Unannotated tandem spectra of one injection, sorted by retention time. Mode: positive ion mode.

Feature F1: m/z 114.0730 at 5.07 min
1. 72.0809|5
2. 72.9371|100
3. 73.0468|7
4. 86.0712|12
5. 90.9476|60
6. 91.0573|26
7. 108.9583|15

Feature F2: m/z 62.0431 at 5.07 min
1. 62.0369|65
2. 62.0432|100

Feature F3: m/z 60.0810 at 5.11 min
1. 54.0059|3
2. 60.0810|100

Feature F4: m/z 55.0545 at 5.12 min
1. 51.0233|2
2. 53.0026|17
3. 53.0390|36
4. 55.0546|100

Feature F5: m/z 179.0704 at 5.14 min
1. 59.0493|20
2. 81.0697|25
3. 82.0912|23
4. 91.0545|25
5. 93.0901|19
6. 105.0699|100
7. 107.0854|32
8. 109.0644|25
9. 116.9754|22
10. 131.9992|20
11. 132.9696|60
12. 133.0648|92
13. 137.0230|46
14. 137.0594|62
15. 151.0380|21
16. 151.0753|88
17. 152.0104|20
18. 161.0596|98

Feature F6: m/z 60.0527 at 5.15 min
1. 54.0058|1
2. 56.9500|1
3. 60.0527|100

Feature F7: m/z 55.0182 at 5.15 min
1. 51.0234|4
2. 53.0025|41
3. 53.0389|100
4. 55.0182|15

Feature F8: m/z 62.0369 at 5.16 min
1. 59.5212|4
2. 62.0369|100

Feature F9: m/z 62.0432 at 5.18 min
1. 53.8562|1
2. 62.0432|100

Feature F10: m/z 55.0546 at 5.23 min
1. 53.0025|15
2. 53.0389|36
3. 55.0546|100

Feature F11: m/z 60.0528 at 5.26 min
1. 50.9710|1
2. 54.0060|2
3. 60.0527|100

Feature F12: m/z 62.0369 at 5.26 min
1. 62.0322|13
2. 62.0369|62
3. 62.0432|100
4. 62.2061|1

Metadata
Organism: Homo sapiens
Material: breast milk
Method: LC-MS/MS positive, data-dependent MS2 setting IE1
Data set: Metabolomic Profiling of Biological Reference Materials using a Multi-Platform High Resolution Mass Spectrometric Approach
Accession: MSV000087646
